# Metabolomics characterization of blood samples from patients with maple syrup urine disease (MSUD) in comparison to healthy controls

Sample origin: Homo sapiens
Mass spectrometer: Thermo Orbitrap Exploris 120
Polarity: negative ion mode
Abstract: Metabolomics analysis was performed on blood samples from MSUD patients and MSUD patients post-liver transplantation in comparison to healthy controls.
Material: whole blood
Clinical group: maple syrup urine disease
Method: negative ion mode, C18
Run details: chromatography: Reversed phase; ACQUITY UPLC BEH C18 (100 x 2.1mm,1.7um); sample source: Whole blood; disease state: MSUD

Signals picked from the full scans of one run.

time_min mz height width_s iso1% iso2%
2.45 654.3626 9.7e4 4 - -
2.45 786.4702 7.0e4 2 62 -
2.45 473.3637 5.9e4 4 - -
2.45 407.3092 5.5e4 5 - -
2.45 131.9475 5.0e4 5 - -
2.45 823.6158 4.3e4 6 - -
2.46 745.5503 5.5e5 7 45 14
2.46 393.3017 7.4e4 3 - -
2.46 421.2800 6.0e4 7 - -
2.46 772.4546 4.8e4 2 - -
2.46 721.5407 4.7e4 5 - -
2.46 721.4817 1.5e5 9 - -
2.46 871.5341 8.0e4 10 69 -
2.46 493.3899 5.6e4 8 - -
2.46 119.0238 5.6e4 7 - -
2.46 389.2711 5.3e4 5 - -
2.46 301.2174 4.7e4 2 - -
2.46 520.3514 4.0e4 4 - -
2.46 85.1715 1.1e5 12 - -
2.46 848.5430 1.0e5 10 51 -
2.46 84.3967 6.7e4 6 - -
2.46 81.5060 5.4e4 7 - -
2.46 227.0741 5.3e4 4 - -
2.46 646.1886 5.0e4 3 - -
2.46 892.6810 4.8e4 5 - -
2.46 394.3328 4.8e4 2 - -
2.46 594.3778 4.3e4 4 - -
2.46 423.3481 4.2e4 5 - -
2.47 462.2992 6.7e5 4 26 -
2.47 719.5346 4.9e5 6 48 -
2.47 695.4659 4.7e5 8 44 -
2.47 437.2871 3.3e5 3 16 -
2.47 737.5312 9.2e4 5 - -
2.47 650.3675 8.6e4 5 - -
2.47 312.8230 6.2e4 34 - -
2.47 353.3426 4.4e4 5 - -
2.47 851.5173 4.1e4 3 - -
2.47 814.5391 4.0e4 3 - -
2.47 762.5407 1.4e5 6 44 -
2.47 569.3658 1.0e5 6 - -
2.47 682.3939 7.2e4 3 - -
2.47 413.2673 4.9e4 1 - -
2.47 212.9793 4.2e4 2 - -
2.48 829.5348 6.5e4 9 - -
2.48 758.4978 5.6e4 2 - -
2.48 177.0383 5.4e4 15 - -
2.48 412.2857 5.5e4 2 - -
2.48 113.9262 4.9e4 2 - -
2.49 144.9235 6.8e4 7 - -
2.49 466.2938 6.3e4 4 - -
2.49 443.2948 5.7e4 2 - -
2.50 814.5608 2.7e5 23 - -
2.50 473.2828 1.2e5 4 - -
2.50 665.3551 7.7e4 5 - -
2.50 767.2425 7.6e4 2 - -
2.50 785.5171 6.7e4 5 - -
2.50 708.4458 5.0e4 2 - -
2.50 866.5831 1.9e5 7 - -
2.50 358.2963 1.7e5 3 33 -
2.50 698.2869 9.3e4 2 40 -
2.50 526.3514 8.2e4 3 - -
2.50 800.5444 7.9e4 17 - -
2.50 71.0138 6.1e4 29 - -
2.50 344.2804 5.5e4 2 - -
2.50 540.3672 2.5e5 4 31 -
2.50 566.3828 1.5e5 4 - -
2.50 805.6228 6.0e4 8 65 -
2.50 552.3674 5.2e4 2 - -
2.51 449.3124 2.2e5 54 - -
2.51 384.3120 2.0e5 4 21 -
2.51 165.0406 1.2e5 4 - -
2.51 370.2962 8.9e4 2 - -
2.51 176.9500 4.3e4 6 - -
2.51 850.5607 3.1e5 8 - -
2.51 407.3170 2.9e5 3 31 -
2.51 700.5286 6.8e4 6 - -
2.51 756.5866 5.9e4 7 - -
2.51 765.5265 5.7e4 2 - -
2.51 123.9021 4.7e4 6 - -
2.52 438.2991 1.9e5 3 - -
2.52 769.5482 7.9e4 10 - -
2.52 293.1395 5.0e4 7 - -
2.52 575.4682 4.2e4 3 - -
2.52 415.3067 1.9e5 5 - -
2.52 357.2799 1.2e5 3 - -
2.52 367.3217 9.0e4 5 - -
2.52 501.3950 8.1e4 2 - -
2.52 464.3151 7.9e4 5 - -
2.52 367.3580 6.2e4 6 - -
2.52 867.5894 5.8e4 4 - -
2.52 185.0820 5.2e4 4 - -
2.53 360.2611 5.2e5 4 23 37
2.53 587.5076 4.2e5 4 - -
2.53 323.2205 3.7e5 4 29 -
2.53 313.0786 2.9e5 4 - -
2.53 340.2106 2.8e5 2 - -
2.53 315.2542 2.3e5 3 - -
2.53 851.5637 2.1e5 4 - -
2.53 432.1925 1.8e5 3 - -
2.53 659.5471 1.2e5 5 - -
2.53 218.9581 1.1e5 2 - -
2.53 419.2394 9.1e4 2 - -
2.53 200.8589 6.1e4 9 - -
2.53 135.8948 4.1e4 7 - -
2.53 115.9207 7.5e5 7 - -
2.53 601.5234 3.9e5 4 38 -
2.53 533.4554 2.0e5 2 - -
2.53 70.3120 1.6e5 2 - -
2.53 594.4822 1.6e5 6 - -
2.53 258.2404 1.4e5 2 - -
2.53 415.2488 9.4e4 2 - -
2.53 627.4138 8.7e4 3 - -
2.53 112.0516 8.3e4 3 - -
2.53 611.5259 7.3e4 3 - -
2.53 359.2648 7.1e4 2 - -
2.53 405.2236 6.9e4 2 - -
2.53 117.0557 5.9e4 9 - -
2.53 185.1183 5.6e4 16 - -
2.54 355.1582 5.9e5 2 10 -
2.54 403.2642 2.8e5 6 - -
2.54 486.3801 2.8e5 3 32 -
2.54 431.1949 2.3e5 4 - -
2.54 202.0384 2.2e5 29 - -
2.54 701.5939 1.8e5 5 60 -
2.54 316.2541 1.7e5 5 - -
2.54 784.5135 1.5e5 12 - -
2.54 755.5831 1.5e5 6 - -
2.54 724.4923 1.2e5 6 - -
2.54 142.9752 1.0e5 3 - -
2.54 128.9605 8.4e4 6 - -
2.54 740.5146 8.1e4 8 - -
2.54 697.4721 8.1e4 2 - -
2.54 99.9257 6.7e4 6 - -
2.54 628.4143 6.3e4 3 - -
2.54 314.0780 6.2e4 3 - -
2.54 745.5027 5.5e4 5 - -
2.54 160.9355 5.7e5 9 - -
2.54 353.2099 3.4e5 2 31 -
2.54 613.5230 2.2e5 4 47 -
2.54 539.5057 8.9e4 5 - -
2.54 727.6102 8.8e4 4 - -
2.54 472.3644 8.8e4 4 - -
2.54 890.5916 7.7e4 7 - -
2.54 653.4297 7.7e4 2 - -
2.54 123.0187 7.5e4 8 - -
2.54 247.0417 7.2e4 5 - -
2.54 203.0866 5.5e4 2 - -
2.55 593.4790 4.5e5 7 - -
2.55 327.2542 4.4e5 4 26 -
2.55 736.5270 2.1e5 1 - -
2.55 349.2360 2.0e5 2 - -
2.55 379.2256 1.7e5 2 - -
2.55 588.5106 1.6e5 4 - -
2.55 366.2261 1.1e5 4 - -
2.55 401.2894 9.3e4 6 - -
2.55 339.1937 8.9e4 2 - -
2.55 344.2694 8.9e4 2 - -
2.55 721.5009 7.8e4 2 - -
2.55 744.5465 7.4e4 3 - -
2.55 70.5632 6.8e4 3 - -
2.55 117.0205 6.7e4 14 - -
2.55 203.9459 5.6e4 3 - -
2.55 70.3124 3.4e5 3 - -
2.55 381.1739 2.9e5 2 - -
2.55 559.4711 2.2e5 2 - -
2.55 375.2739 1.8e5 6 - -
2.55 627.5388 1.8e5 4 47 -
2.55 341.2697 1.6e5 6 - -
2.55 218.0311 1.6e5 4 - -
2.55 115.0208 1.5e5 39 - -
2.55 596.3340 1.5e5 2 - -
2.55 404.2678 9.4e4 5 - -
2.55 491.3739 8.1e4 4 - -
2.55 673.4813 7.6e4 3 - -
2.55 196.0252 7.6e4 5 - -
2.55 374.2772 6.9e4 5 - -
2.55 867.5514 6.2e4 7 - -
2.55 408.2789 6.1e4 5 - -
2.55 414.2524 5.9e4 3 - -
2.55 521.3848 5.6e4 10 - -
2.55 425.3637 2.1e5 3 33 -
2.55 857.6752 1.5e5 16 55 -
2.55 802.4875 1.3e5 5 - -
2.55 219.0275 1.1e5 3 - -
2.55 458.2082 9.0e4 2 - -
2.55 909.5498 8.2e4 5 - -
2.55 235.9789 6.3e4 3 - -
2.55 85.2830 6.2e4 10 - -
2.55 171.0288 5.0e4 8 - -
2.56 389.2908 3.6e5 4 20 -
2.56 343.2662 3.6e5 3 - -
2.56 386.2769 3.3e5 4 27 45
2.56 815.5644 1.5e5 23 - -
2.56 256.2463 1.3e5 5 - -
2.56 143.9915 1.1e5 6 - -
2.56 828.5033 9.4e4 6 - -
2.56 741.5831 9.4e4 2 - -
2.56 173.0819 7.1e4 11 - -
2.56 223.0200 6.7e4 6 - -
2.56 544.3410 6.7e4 2 - -
2.56 585.5098 6.5e4 3 - -
2.56 788.5239 7.3e5 8 49 17
2.56 871.6910 3.7e5 27 55 24
2.56 66.0098 2.4e5 157 - -
2.56 201.0420 1.0e5 1 - -
2.56 874.5087 9.9e4 5 - -
2.56 450.2991 9.6e4 4 - -
2.56 342.2698 9.5e4 4 - -
2.56 411.3480 9.3e4 8 - -
2.56 177.0383 6.2e4 7 - -
2.57 127.0013 7.6e5 36 - -
2.57 120.0316 5.4e5 36 - -
2.57 778.5961 1.9e5 3 - -
2.57 161.0218 1.5e5 5 - -
2.57 715.5672 1.5e5 4 58 -
2.57 119.0350 1.3e5 71 - -
2.57 558.3332 1.1e5 3 - -
2.57 221.0819 1.1e5 8 - -
2.57 396.2181 1.0e5 3 - -
2.57 227.0149 8.1e4 31 - -
2.57 416.3102 6.6e4 3 - -
2.57 664.3810 2.2e5 2 27 -
2.57 712.4923 1.8e5 15 - -
2.57 650.3649 1.2e5 2 - -
2.57 573.4526 1.2e5 5 - -
2.57 449.3637 1.1e5 10 - -
2.57 678.6041 7.7e4 22 - -
2.57 804.6110 6.6e4 2 - -
2.57 606.3776 6.3e4 4 - -
2.57 142.9250 6.3e4 3 - -
2.58 585.3522 2.8e5 3 - -
2.58 145.0268 1.0e5 10 - -
2.58 608.3934 8.0e4 2 - -
2.58 828.6125 7.4e4 6 - -
2.58 433.1902 6.1e4 3 - -
2.58 381.3374 5.9e4 4 - -
2.58 68.0016 5.9e4 1 - -
2.58 147.0470 5.8e4 4 - -
2.58 115.9207 7.2e5 15 - -
2.58 508.3405 1.3e5 2 - -
2.58 242.1762 1.2e5 16 - -
2.58 772.5289 7.7e4 2 - -
2.58 493.3544 7.3e4 4 - -
2.58 255.2084 7.1e4 4 - -
2.58 785.5166 6.8e4 8 - -
2.58 610.3732 5.4e4 2 - -
2.58 114.9493 5.0e4 1 - -
2.58 185.0819 4.4e4 6 - -
2.59 203.0347 3.6e5 9 - -
2.59 506.3253 8.4e4 4 - -
2.59 417.2108 6.8e4 7 - -
2.59 115.0401 5.3e4 22 - -
2.59 521.4212 4.4e4 5 - -
2.59 496.4091 5.6e4 2 - -
2.59 415.2488 5.5e4 2 - -
2.59 276.0539 4.9e4 2 - -
2.59 255.2620 4.6e4 2 - -
2.59 156.9909 3.9e5 53 - -
2.59 84.7236 8.3e4 6 - -
2.59 522.3223 8.2e4 5 - -
2.59 157.1234 7.8e4 5 - -
2.60 812.5081 1.2e5 12 - -
2.60 130.0873 6.5e4 8 - -
2.60 763.5968 6.3e4 7 - -
2.60 562.3128 5.3e4 3 - -
2.60 149.0343 4.1e4 2 - -
2.60 495.4057 1.4e5 4 - -
2.60 713.4957 9.1e4 12 - -
2.60 351.2905 4.9e4 3 - -
2.60 68.9957 4.8e4 12 - -
2.60 171.0285 4.1e4 2 - -
2.61 333.2800 2.2e5 5 26 -
2.61 235.9793 6.2e4 10 - -
2.61 821.6413 5.8e4 4 - -
2.61 162.0296 5.0e4 12 - -
2.61 833.5180 4.9e4 3 - -
2.61 786.4928 9.5e4 11 59 -
2.61 797.5167 9.1e4 6 - -
2.61 679.3171 8.7e4 2 - -
2.61 863.5652 7.9e4 17 - -
2.61 423.3844 5.8e4 3 - -
2.61 245.9837 5.6e4 16 - -
2.61 431.1395 5.2e4 2 - -
2.61 99.9258 4.7e4 2 - -
2.62 204.0176 8.9e4 10 - -
2.62 355.2854 6.9e4 5 - -
2.62 451.3429 6.4e4 2 - -
2.62 246.0454 6.3e4 11 - -
2.62 875.5361 5.9e4 2 - -
2.62 716.5701 5.8e4 2 - -
2.62 916.5682 5.0e4 10 - -
2.62 203.0347 3.2e5 19 - -
2.62 505.3325 2.4e5 5 32 -
2.62 635.0734 1.2e5 4 - -
2.62 171.0291 5.2e4 2 - -
2.62 282.2478 5.1e4 2 - -
2.62 343.2854 4.8e4 4 - -
2.63 361.2960 1.1e5 2 - -
2.63 168.9894 8.8e4 11 - -
2.63 433.3328 6.8e4 3 - -
2.63 247.0417 6.7e4 8 - -
2.63 435.3147 5.5e4 5 - -
2.63 288.9941 4.4e4 1 - -
2.63 822.5297 4.3e4 4 - -
2.63 255.2259 3.1e5 1 - -
2.63 520.3515 1.4e5 5 - -
2.63 171.0663 7.1e4 6 - -
2.63 887.5825 6.6e4 8 - -
2.63 902.6014 4.4e4 6 - -
2.64 796.5137 1.6e5 11 - -
2.64 822.5696 1.4e5 11 - -
2.64 813.5123 7.5e4 4 - -
2.64 658.4901 5.8e4 6 - -
2.64 594.3780 5.3e4 4 - -
2.64 877.6633 4.6e4 4 - -
2.64 183.1026 4.5e4 2 - -
2.64 796.5453 4.1e4 5 - -
2.64 158.9391 7.2e5 4 - -
2.64 595.4946 4.6e5 7 41 10
2.64 891.5244 5.0e4 7 - -
2.64 143.0713 4.8e4 2 - -
2.64 187.1340 4.5e4 5 - -
2.65 720.4976 3.6e5 9 42 -
2.65 90.9552 3.2e5 4 - -
2.65 900.5949 2.2e5 11 61 -
2.65 285.2072 5.4e4 8 - -
2.65 381.2287 5.3e4 3 - -
2.65 297.2799 3.8e5 14 28 -
2.65 359.2956 3.2e5 3 28 -
2.65 821.5663 3.1e5 13 - -
2.65 806.5826 2.9e5 14 - -
2.65 91.0667 1.3e5 11 - -
2.65 858.5141 9.1e4 11 - -
2.65 441.2499 8.7e4 2 - -
2.65 856.6064 4.3e4 6 - -
2.66 142.9249 4.2e4 5 - -
2.66 388.2927 4.1e4 4 - -
2.66 295.2643 4.2e5 7 21 -
2.66 744.5476 1.2e5 2 - -
2.66 794.5484 1.0e5 8 - -
2.66 89.3979 7.1e4 10 - -
2.67 861.5021 7.0e4 2 - -
2.67 807.5851 6.9e4 12 - -
2.67 161.9357 5.2e4 6 - -
2.67 103.0401 4.6e4 6 - -
2.67 479.3745 1.3e5 4 49 -
2.67 409.3689 4.9e4 2 - -
2.67 351.2518 4.6e4 3 - -
2.68 127.0013 6.7e5 3 - -
2.68 165.0406 1.3e5 2 - -
2.68 856.5119 1.3e5 6 62 -
2.68 92.8375 6.2e4 8 - -
2.68 341.3061 5.4e4 4 - -
2.68 818.4875 5.0e4 2 - -
2.68 753.5527 4.7e4 2 - -
2.68 199.1704 4.3e4 8 - -
2.68 845.5071 4.5e5 3 55 17
2.68 92.7260 1.5e5 7 - -
2.68 455.3379 6.2e4 3 - -
2.68 255.2398 6.0e4 1 - -
2.68 741.5678 4.2e4 6 - -
2.68 886.5791 1.2e5 11 - -
2.68 890.5215 6.7e4 8 - -
2.68 490.3305 5.9e4 4 - -
2.68 168.0302 4.6e4 12 - -
2.69 313.2386 4.4e4 2 - -
2.69 859.5167 4.2e4 2 - -
2.69 795.5513 8.8e4 8 - -
2.70 165.0408 2.2e5 1 - -
2.70 313.0786 1.5e5 9 - -
2.70 149.0343 4.3e4 6 - -
2.70 393.3739 1.4e5 7 31 -
2.70 341.1090 4.4e4 3 - -
2.70 780.5853 4.3e4 5 - -
2.70 314.0780 4.0e4 4 - -
2.71 158.9391 6.5e5 5 - -
2.71 833.6113 1.6e5 16 - -
2.71 205.0140 1.0e5 16 - -
2.71 219.0299 7.4e4 1 - -
2.71 339.3269 5.4e4 9 - -
2.71 125.9001 4.1e4 3 - -
2.72 101.9337 3.1e5 9 - -
2.72 832.6053 3.6e5 16 - -
2.72 134.8947 3.6e5 8 - -
2.72 397.3687 9.8e4 4 31 -
2.72 255.2428 6.8e4 2 - -
2.72 756.5866 6.2e4 15 - -
2.72 450.3156 5.5e4 26 - -
2.72 806.6260 4.5e4 9 - -
2.73 792.5760 7.8e5 12 - -
2.73 778.5596 1.9e5 8 - -
2.73 288.9943 4.1e4 3 - -
2.73 386.3276 1.7e5 3 - -
2.73 372.3120 4.9e4 4 - -
2.73 571.4693 4.2e4 7 - -
2.73 223.0200 4.0e4 7 - -
2.74 127.0013 7.0e5 4 - -
2.74 698.4851 1.1e5 17 - -
2.74 273.9787 1.1e5 16 - -
2.74 779.5620 1.0e5 7 - -
